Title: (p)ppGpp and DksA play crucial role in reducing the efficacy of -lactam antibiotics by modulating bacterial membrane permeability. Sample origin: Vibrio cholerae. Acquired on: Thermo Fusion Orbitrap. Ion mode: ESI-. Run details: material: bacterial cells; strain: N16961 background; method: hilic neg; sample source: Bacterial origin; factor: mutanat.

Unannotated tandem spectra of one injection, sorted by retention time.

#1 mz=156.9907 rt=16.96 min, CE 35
59.0135;9999

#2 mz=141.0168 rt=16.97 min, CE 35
59.0135;9999

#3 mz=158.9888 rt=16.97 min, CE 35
59.0135;9999|61.0176;558

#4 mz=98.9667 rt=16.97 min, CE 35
51.0665;4221|57.0458;3042|59.0134;5341|60.9926;9999|74.0765;3178|84.1029;3025|95.9472;3200|95.9952;3137

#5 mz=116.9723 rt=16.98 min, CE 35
52.3759;2068|59.0134;9999|62.0705;2319|69.7286;2035|97.6590;2224|107.9016;2317

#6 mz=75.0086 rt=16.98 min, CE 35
50.0327;2986|60.4629;3369|75.0082;9999

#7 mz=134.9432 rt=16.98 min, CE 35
57.0237;4265|57.9357;5156|59.0134;9999|64.9280;4094|69.9959;4687|70.0298;4226|99.9254;4978|119.8501;5527|124.9054;4650

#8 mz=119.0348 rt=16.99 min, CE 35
59.0135;9999

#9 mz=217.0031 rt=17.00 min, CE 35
53.5871;570|59.0135;9999|61.2678;527|65.9100;532|67.7432;576|75.8071;621|110.4366;657|119.7712;635|128.6014;492|138.7317;499|148.4981;543|174.9923;2812

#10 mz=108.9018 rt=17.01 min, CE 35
50.8899;8349|59.8238;9999|63.1977;9906|70.5695;8817|94.4133;8446

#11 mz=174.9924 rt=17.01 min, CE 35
59.0135;9999|82.0634;1516|141.8774;1644|169.1319;1742

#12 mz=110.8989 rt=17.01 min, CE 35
63.1508;8254|66.6659;7999|73.9675;7897|107.6513;9999

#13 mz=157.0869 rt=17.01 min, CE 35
59.0135;9999

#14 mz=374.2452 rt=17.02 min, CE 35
59.0134;2751|129.8680;2500|149.9844;2561|149.9968;3618|150.0031;2580|150.0152;2383|217.0342;2274|310.7018;2802|374.2444;9999

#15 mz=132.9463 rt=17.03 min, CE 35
52.2790;1230|55.8049;1424|56.4567;1315|59.0135;9999|60.1728;1204|61.4092;1484|67.0678;1509|83.2373;1327|97.1550;1352|114.0081;1398|125.5059;1583

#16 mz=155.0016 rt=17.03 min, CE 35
59.0135;9999

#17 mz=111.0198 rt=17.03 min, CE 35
54.1591;3122|60.7565;2519|74.7954;2751|86.4058;2876|99.2105;2717|111.0194;9999

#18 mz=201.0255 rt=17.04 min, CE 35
56.9574;684|59.0135;9999|61.9474;707|95.0552;626|139.0558;759

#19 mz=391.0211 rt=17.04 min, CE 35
59.0135;9999|243.8597;1828|247.9602;2135|268.1281;2593

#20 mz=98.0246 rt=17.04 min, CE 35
53.5338;8173|62.1022;8554|62.5651;7997|64.3769;8310|66.5024;9999|72.3788;9145|74.9924;9208|87.1320;9564|98.0242;9301

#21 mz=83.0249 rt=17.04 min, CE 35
74.5711;9394|75.3057;9999|78.5752;9887

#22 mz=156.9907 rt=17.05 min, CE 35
59.0135;9999

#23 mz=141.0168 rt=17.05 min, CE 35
59.0135;9999

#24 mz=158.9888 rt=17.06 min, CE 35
59.0135;9999|60.0168;422|61.0176;570

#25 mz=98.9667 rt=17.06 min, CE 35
50.2390;3025|53.7580;2485|59.0134;4194|60.9927;9999|75.3797;2507|83.5636;2800|88.3474;2780|88.5073;2468|89.2418;2455

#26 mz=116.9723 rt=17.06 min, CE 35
57.0628;3347|59.0134;9687|73.0290;9999|75.0083;5297|90.9536;3508

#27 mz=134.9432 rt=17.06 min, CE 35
59.0134;9999|65.3563;3349|66.1980;3352|66.2241;3337|80.2697;3635|86.8403;3269|94.5380;3662|102.4573;4123|107.0357;4528|117.6300;4558|131.3653;4126

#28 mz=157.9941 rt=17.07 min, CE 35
59.0135;9999|60.0168;2837

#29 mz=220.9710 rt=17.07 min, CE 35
58.0422;2878|59.0133;9999|66.0375;3559|73.9969;2861|153.9207;3010|194.9192;3318

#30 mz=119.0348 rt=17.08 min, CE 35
59.0135;9999

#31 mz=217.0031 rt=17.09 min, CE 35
52.0736;493|59.0135;9999|78.9108;525|174.9919;3725

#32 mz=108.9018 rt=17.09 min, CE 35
50.6290;9999|52.7690;8622|55.5011;8422|57.9197;9052|62.1958;8725|67.6791;8774|69.8673;8798|72.0005;9218|78.7432;9379

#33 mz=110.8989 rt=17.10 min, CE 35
76.0437;9999|80.0781;8585|81.9002;8687|109.1162;9032

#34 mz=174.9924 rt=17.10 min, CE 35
59.0135;9999|65.0543;1693|105.8865;1815|132.9812;1813

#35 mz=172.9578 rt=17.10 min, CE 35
62.0676;3571|115.9806;3235|152.0505;3466|154.9467;9999|169.1763;3535

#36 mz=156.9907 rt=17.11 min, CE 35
59.0135;9999

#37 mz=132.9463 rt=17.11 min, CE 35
55.4752;1457|56.7267;1319|57.8164;1323|59.0135;9999|62.0528;1610|63.4555;1468|65.2413;1250|65.7277;1356|77.7355;1543|110.9985;1398|113.3115;1339

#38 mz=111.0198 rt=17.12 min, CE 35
52.9351;5053|56.9975;5449|89.9078;5361|111.0196;9999

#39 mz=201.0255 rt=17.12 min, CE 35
53.0101;893|59.0135;9999|78.0342;911|84.8715;964|105.0413;1037|116.9986;814|117.0054;760|130.9193;835|169.1719;836

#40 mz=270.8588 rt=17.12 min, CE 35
59.0134;9569|101.9973;8319|146.1765;9999|204.9823;9008|241.7440;8456|259.1058;8920

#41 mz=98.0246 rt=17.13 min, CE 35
50.1512;8266|51.8494;8056|63.3914;9999

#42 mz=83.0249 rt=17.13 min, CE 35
61.4895;8554|73.2241;8896|75.6157;9999|75.7340;9218|78.8631;9345|81.3019;8417

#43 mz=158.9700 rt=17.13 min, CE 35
59.0135;9999|60.0167;511|61.0176;530

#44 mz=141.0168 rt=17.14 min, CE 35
59.0135;9999

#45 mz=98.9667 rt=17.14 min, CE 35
59.0133;6640|60.9928;9999|72.5562;2158|78.5170;2237|87.8855;1948|94.5478;2031|95.5239;1938

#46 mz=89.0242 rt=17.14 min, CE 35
50.8931;3982|52.5793;3376|55.0184;3901|59.0134;3784|59.6112;4314|81.2093;4204|84.1256;3789|89.0238;9999

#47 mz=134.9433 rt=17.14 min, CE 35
50.9234;4476|51.0008;4112|59.0134;9999|68.9540;4934

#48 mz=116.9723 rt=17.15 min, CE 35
56.2840;2534|59.0134;9999|59.1913;2420|73.0290;6279|83.6158;2705

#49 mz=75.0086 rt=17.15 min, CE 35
53.7919;4650|57.6519;4648|61.2405;4460|63.2649;4585|63.5576;4392|71.0705;5746|75.0083;9999

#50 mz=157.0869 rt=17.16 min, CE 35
59.0135;9999

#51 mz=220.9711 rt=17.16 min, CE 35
59.0134;9999|69.0616;4365|79.8796;4941|143.1557;4548

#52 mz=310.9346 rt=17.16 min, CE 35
59.0134;9999|62.9917;4069|69.9976;4375|107.9834;3874|115.0981;4204|117.0215;4621|137.1500;3596|183.0117;4594|215.8243;4016|289.1337;4541

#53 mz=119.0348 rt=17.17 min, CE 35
59.0135;9999

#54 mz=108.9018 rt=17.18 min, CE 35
60.2030;9359|65.9990;9301|67.0430;9999|77.6692;8442|106.8244;9481

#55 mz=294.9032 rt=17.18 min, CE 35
58.9076;1178|59.0135;9999|82.0396;882|188.8337;943|204.7778;938|275.7463;1139

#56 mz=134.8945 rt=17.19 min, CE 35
57.9076;3701|59.0134;9999|85.9597;4279|134.8940;9203

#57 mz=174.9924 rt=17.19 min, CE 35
59.0135;9999|65.0503;1609|73.9112;1482|122.1415;1562|131.9121;1396

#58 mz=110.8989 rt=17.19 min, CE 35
51.0897;7914|64.5801;7522|89.9412;8187|90.9027;9999|93.1783;7653

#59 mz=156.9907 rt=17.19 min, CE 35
59.0135;9999

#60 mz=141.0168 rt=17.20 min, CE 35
59.0135;9999

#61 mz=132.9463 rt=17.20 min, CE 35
50.8761;1662|51.1045;1653|52.6388;1568|52.7309;1455|55.2303;1742|56.6343;1604|59.0135;9999|59.2054;1616|63.4141;1788|66.9018;1687|72.1418;1761|89.6636;1604|90.4781;1723|93.3005;1894

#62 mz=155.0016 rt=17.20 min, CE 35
59.0135;9999

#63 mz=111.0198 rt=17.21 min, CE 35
56.9048;3672|63.8845;4592|70.8916;4333|111.0197;9999

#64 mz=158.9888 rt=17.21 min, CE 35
59.0135;9999|61.0176;584

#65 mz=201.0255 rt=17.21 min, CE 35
59.0135;9999|59.9622;751|90.9615;650|105.8651;776|113.0499;740|201.0246;1040

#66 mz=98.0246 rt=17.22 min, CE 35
57.8978;9198|67.0013;9101|83.5726;8276|90.5693;9999|92.2979;7831

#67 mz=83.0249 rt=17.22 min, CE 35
64.2994;9999|72.8830;9647|77.7147;7856|83.0245;9960

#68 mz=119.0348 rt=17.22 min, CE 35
59.0135;9999

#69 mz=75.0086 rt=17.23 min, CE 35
51.7359;3252|73.3993;2035|75.0084;9999

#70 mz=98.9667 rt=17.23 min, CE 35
50.7868;2409|52.7549;2362|53.5693;1881|55.2089;1930|60.9928;9999|62.8132;2070|63.8198;1991|90.4313;2025|97.0882;1976

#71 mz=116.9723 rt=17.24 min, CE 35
53.2310;3127|53.8820;3210|59.0134;9999|65.8049;2993|69.1022;3523|69.2857;3296|73.0290;6127|83.5574;3318|106.3438;3274

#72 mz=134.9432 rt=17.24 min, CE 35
57.9074;5210|59.0133;9999|92.0252;8420|126.9086;5342

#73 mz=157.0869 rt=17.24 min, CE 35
59.0135;9999

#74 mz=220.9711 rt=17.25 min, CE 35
59.0134;9999|72.9816;5009|80.1110;4846|166.9832;6562
